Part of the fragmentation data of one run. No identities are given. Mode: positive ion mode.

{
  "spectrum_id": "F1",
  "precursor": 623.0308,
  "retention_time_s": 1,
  "mz_values": [289.945,290.927,291.940,331.954,351.958,353.957,393.973,395.961,413.978,415.973,455.984,457.986,475.991,477.987,540.006,541.005,558.019,623.032],
  "intensity_values": [0.09,0.06,0.05,0.13,0.08,0.07,0.22,0.05,0.13,0.14,0.20,0.05,0.20,0.36,0.93,0.12,0.34,1.00]
}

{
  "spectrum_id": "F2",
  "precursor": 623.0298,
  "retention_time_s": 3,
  "mz_values": [269.935,289.944,331.954,351.961,353.955,393.970,413.975,415.975,455.988,457.979,475.993,477.988,478.991,540.006,541.008,558.016,559.012,623.032],
  "intensity_values": [0.05,0.08,0.11,0.09,0.06,0.22,0.17,0.11,0.21,0.07,0.26,0.44,0.06,0.99,0.11,0.34,0.06,1.00]
}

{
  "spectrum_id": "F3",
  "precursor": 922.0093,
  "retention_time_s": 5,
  "mz_values": [223.106,301.139,302.145,643.902,644.014,645.010,922.014],
  "intensity_values": [0.04,0.51,0.07,0.03,0.06,0.03,1.00]
}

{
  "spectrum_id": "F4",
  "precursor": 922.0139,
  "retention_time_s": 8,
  "mz_values": [301.141,302.132,302.864,305.270,643.990,644.023,647.002,922.003],
  "intensity_values": [0.88,0.11,0.04,0.04,0.10,0.08,0.04,1.00]
}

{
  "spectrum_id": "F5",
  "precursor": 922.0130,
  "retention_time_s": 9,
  "mz_values": [239.993,282.904,301.141,302.101,302.141,790.002,922.012],
  "intensity_values": [0.04,0.03,0.50,0.03,0.15,0.04,1.00]
}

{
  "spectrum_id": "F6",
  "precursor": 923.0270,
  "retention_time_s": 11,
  "mz_values": [301.041,301.137,302.151,643.984,677.968,789.988,790.034,923.014],
  "intensity_values": [0.08,1.00,0.12,0.11,0.07,0.07,0.06,0.48]
}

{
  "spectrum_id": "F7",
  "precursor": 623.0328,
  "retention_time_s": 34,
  "mz_values": [289.943,291.940,331.953,351.954,353.961,373.966,393.974,413.978,415.971,455.989,457.986,475.995,477.992,478.992,540.007,541.010,558.017,623.031],
  "intensity_values": [0.05,0.07,0.11,0.09,0.05,0.05,0.20,0.14,0.15,0.19,0.07,0.25,0.42,0.05,1.00,0.16,0.28,0.89]
}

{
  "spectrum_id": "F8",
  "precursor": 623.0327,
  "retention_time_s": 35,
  "mz_values": [269.936,289.945,290.928,331.953,351.964,353.957,393.969,411.977,413.975,415.973,455.984,457.987,475.991,477.986,540.009,541.010,558.019,623.032],
  "intensity_values": [0.06,0.07,0.05,0.17,0.06,0.06,0.21,0.05,0.12,0.15,0.16,0.08,0.21,0.37,1.00,0.10,0.34,0.84]
}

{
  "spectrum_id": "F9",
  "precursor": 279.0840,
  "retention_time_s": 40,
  "mz_values": [120.079,121.025,133.107,149.027,150.030,154.057,161.063,164.069,172.080,179.090,179.155,189.088,191.084,195.931,204.092,232.988,233.140],
  "intensity_values": [0.06,0.09,0.07,1.00,0.15,0.07,0.05,0.06,0.08,0.06,0.06,0.05,0.11,0.06,0.05,0.05,0.09]
}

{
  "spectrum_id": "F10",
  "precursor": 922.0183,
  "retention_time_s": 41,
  "mz_values": [112.047,217.987,225.101,301.061,301.140,302.148,368.082,529.196,565.941,589.030,790.029,858.649,922.011],
  "intensity_values": [0.07,0.06,0.06,0.06,0.33,0.09,0.06,0.05,0.06,0.06,0.06,0.07,1.00]
}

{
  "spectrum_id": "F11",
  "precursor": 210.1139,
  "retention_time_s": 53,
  "mz_values": [97.080,98.058,121.034,122.062,122.101,136.087,147.100,149.085,150.092,151.098,152.077,164.062,164.110,165.110,191.106,192.105,193.106,210.115],
  "intensity_values": [0.05,0.05,0.04,0.08,0.06,0.05,0.08,0.24,1.00,0.15,0.05,0.04,0.67,0.09,0.04,0.59,0.04,0.13]
}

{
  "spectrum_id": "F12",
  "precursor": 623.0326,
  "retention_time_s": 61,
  "mz_values": [289.945,290.932,291.941,331.949,351.957,373.965,393.971,395.971,413.978,415.972,455.988,457.987,475.995,477.989,540.006,541.009,558.017,623.033],
  "intensity_values": [0.09,0.06,0.06,0.11,0.09,0.05,0.21,0.06,0.18,0.14,0.17,0.07,0.29,0.36,1.00,0.11,0.33,0.90]
}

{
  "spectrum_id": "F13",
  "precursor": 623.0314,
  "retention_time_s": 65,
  "mz_values": [289.945,290.933,291.936,329.958,331.955,351.958,393.970,413.981,415.974,455.990,457.982,475.994,477.990,478.984,540.006,541.007,558.018,623.034],
  "intensity_values": [0.10,0.06,0.06,0.06,0.11,0.11,0.22,0.15,0.17,0.26,0.09,0.24,0.42,0.06,1.00,0.13,0.41,0.94]
}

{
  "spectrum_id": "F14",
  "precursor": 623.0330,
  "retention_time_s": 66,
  "mz_values": [289.944,291.941,331.957,351.960,373.966,393.971,395.967,413.975,415.970,416.963,455.988,457.986,475.992,477.991,540.006,541.011,558.018,623.032],
  "intensity_values": [0.08,0.06,0.15,0.10,0.06,0.24,0.07,0.17,0.14,0.06,0.25,0.06,0.23,0.38,1.00,0.12,0.30,0.91]
}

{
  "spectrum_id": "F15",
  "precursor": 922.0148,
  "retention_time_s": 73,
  "mz_values": [213.075,225.111,301.098,301.146,302.147,303.083,305.151,308.058,377.061,556.094,789.957,922.017],
  "intensity_values": [0.07,0.06,0.08,0.22,0.06,0.06,0.05,0.07,0.06,0.05,0.09,1.00]
}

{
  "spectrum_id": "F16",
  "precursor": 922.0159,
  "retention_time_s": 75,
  "mz_values": [110.066,301.115,301.144,302.139,349.060,644.045,789.982,791.010,922.017],
  "intensity_values": [0.04,0.10,0.19,0.04,0.04,0.04,0.04,0.04,1.00]
}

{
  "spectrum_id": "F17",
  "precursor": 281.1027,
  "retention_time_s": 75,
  "mz_values": [99.945,108.050,119.084,130.051,136.063,148.994,149.024,149.999,150.028,159.095,179.077,185.060,189.002,218.085,222.113,243.034,246.080,279.094],
  "intensity_values": [0.05,0.08,0.05,0.06,0.07,0.08,1.00,0.05,0.24,0.05,0.05,0.05,0.04,0.13,0.05,0.05,0.07,0.05]
}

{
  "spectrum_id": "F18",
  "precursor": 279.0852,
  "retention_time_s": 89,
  "mz_values": [121.024,130.072,137.095,138.139,149.024,150.028,159.083,160.080,167.037,168.045,187.080,216.103,216.203,218.119,225.016,233.133,261.114],
  "intensity_values": [0.06,0.04,0.04,0.04,1.00,0.12,0.04,0.07,0.12,0.04,0.04,0.05,0.04,0.04,0.04,0.08,0.04]
}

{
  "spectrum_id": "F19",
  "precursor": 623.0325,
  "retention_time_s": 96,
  "mz_values": [287.949,289.941,329.963,331.955,351.961,353.957,393.969,413.977,415.972,455.990,457.986,475.994,477.989,478.982,540.006,541.003,558.014,623.031],
  "intensity_values": [0.05,0.07,0.06,0.13,0.08,0.05,0.21,0.14,0.13,0.22,0.07,0.20,0.35,0.05,1.00,0.10,0.29,0.78]
}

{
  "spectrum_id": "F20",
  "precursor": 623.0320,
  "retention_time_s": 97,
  "mz_values": [289.944,329.959,331.957,351.960,353.959,373.966,393.972,413.977,415.971,455.987,457.989,475.993,477.987,478.990,540.005,541.006,558.017,623.032],
  "intensity_values": [0.11,0.05,0.11,0.09,0.06,0.06,0.23,0.15,0.17,0.21,0.06,0.26,0.43,0.06,0.97,0.13,0.38,1.00]
}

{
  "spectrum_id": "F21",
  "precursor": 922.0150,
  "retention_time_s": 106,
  "mz_values": [283.016,292.109,293.131,301.081,301.147,302.075,302.146,337.058,538.078,710.091,878.200,922.014],
  "intensity_values": [0.05,0.04,0.05,0.06,0.33,0.04,0.07,0.04,0.04,0.05,0.06,1.00]
}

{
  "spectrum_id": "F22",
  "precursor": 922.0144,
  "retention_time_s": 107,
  "mz_values": [234.086,293.101,301.095,301.141,353.127,644.028,660.042,789.982,922.024],
  "intensity_values": [0.03,0.04,0.05,0.21,0.05,0.04,0.04,0.04,1.00]
}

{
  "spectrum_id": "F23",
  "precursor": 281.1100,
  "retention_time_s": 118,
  "mz_values": [121.011,121.031,136.068,149.024,150.028,193.049,193.094,204.054,218.110,243.064,281.109],
  "intensity_values": [0.05,0.19,0.05,1.00,0.18,0.05,0.05,0.06,0.05,0.06,0.07]
}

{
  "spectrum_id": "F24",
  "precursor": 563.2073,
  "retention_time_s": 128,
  "mz_values": [232.092,233.101,249.076,249.126,253.094,267.082,269.066,275.091,283.052,283.084,292.073,292.126,293.102,294.106,295.122,326.101,327.082,352.051],
  "intensity_values": [0.13,0.06,0.06,0.12,0.06,0.07,0.07,0.08,0.06,0.06,0.06,1.00,0.70,0.08,0.27,0.16,0.12,0.07]
}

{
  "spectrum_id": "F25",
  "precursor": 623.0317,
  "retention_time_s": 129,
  "mz_values": [289.943,290.932,331.954,351.960,353.953,373.971,393.969,413.979,415.973,455.984,457.985,475.995,477.989,478.986,540.006,541.010,558.018,623.032],
  "intensity_values": [0.08,0.06,0.16,0.12,0.07,0.06,0.31,0.15,0.14,0.24,0.06,0.22,0.41,0.05,1.00,0.13,0.34,0.99]
}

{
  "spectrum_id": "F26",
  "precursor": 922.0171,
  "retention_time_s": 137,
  "mz_values": [301.071,301.142,302.148,394.000,582.095,634.929,643.979,658.914,777.090,922.019],
  "intensity_values": [0.05,0.21,0.04,0.04,0.04,0.05,0.06,0.05,0.04,1.00]
}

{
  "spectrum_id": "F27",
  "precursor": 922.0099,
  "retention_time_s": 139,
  "mz_values": [301.136,394.092,561.206,789.999,922.015],
  "intensity_values": [0.26,0.05,0.04,0.05,1.00]
}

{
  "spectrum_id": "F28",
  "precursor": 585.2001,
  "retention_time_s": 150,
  "mz_values": [179.078,197.085,203.111,226.026,245.113,249.117,267.121,289.106,290.111,299.066,299.091,301.073,302.076,303.123,307.116,308.121,309.060,557.988],
  "intensity_values": [0.03,0.04,0.04,0.04,0.09,0.07,0.05,0.26,0.04,0.04,0.03,0.41,0.09,0.03,1.00,0.10,0.03,0.03]
}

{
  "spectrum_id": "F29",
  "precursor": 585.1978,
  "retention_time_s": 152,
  "mz_values": [179.082,203.106,207.105,231.105,245.106,249.111,267.116,289.109,290.114,301.074,301.141,302.064,303.076,305.084,305.104,307.113,308.122,321.031],
  "intensity_values": [0.03,0.02,0.03,0.03,0.06,0.12,0.03,0.08,0.03,0.33,0.02,0.04,0.03,0.02,0.03,1.00,0.20,0.03]
}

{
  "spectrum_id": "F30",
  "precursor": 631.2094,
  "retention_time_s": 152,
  "mz_values": [249.112,289.106,297.004,301.068,307.115,329.107,345.028,349.134,350.120,351.124,351.148,352.140,353.048,353.119,354.097,354.126,355.136,363.121],
  "intensity_values": [0.06,0.16,0.07,0.12,0.29,0.07,0.08,0.16,0.10,0.07,0.12,0.10,0.08,1.00,0.07,0.11,0.27,0.07]
}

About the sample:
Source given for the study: animalia
Acquired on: maXis
Preparation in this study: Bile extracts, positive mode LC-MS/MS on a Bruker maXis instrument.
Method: positive mode LC-MS/MS, maXis
Material: bile
Data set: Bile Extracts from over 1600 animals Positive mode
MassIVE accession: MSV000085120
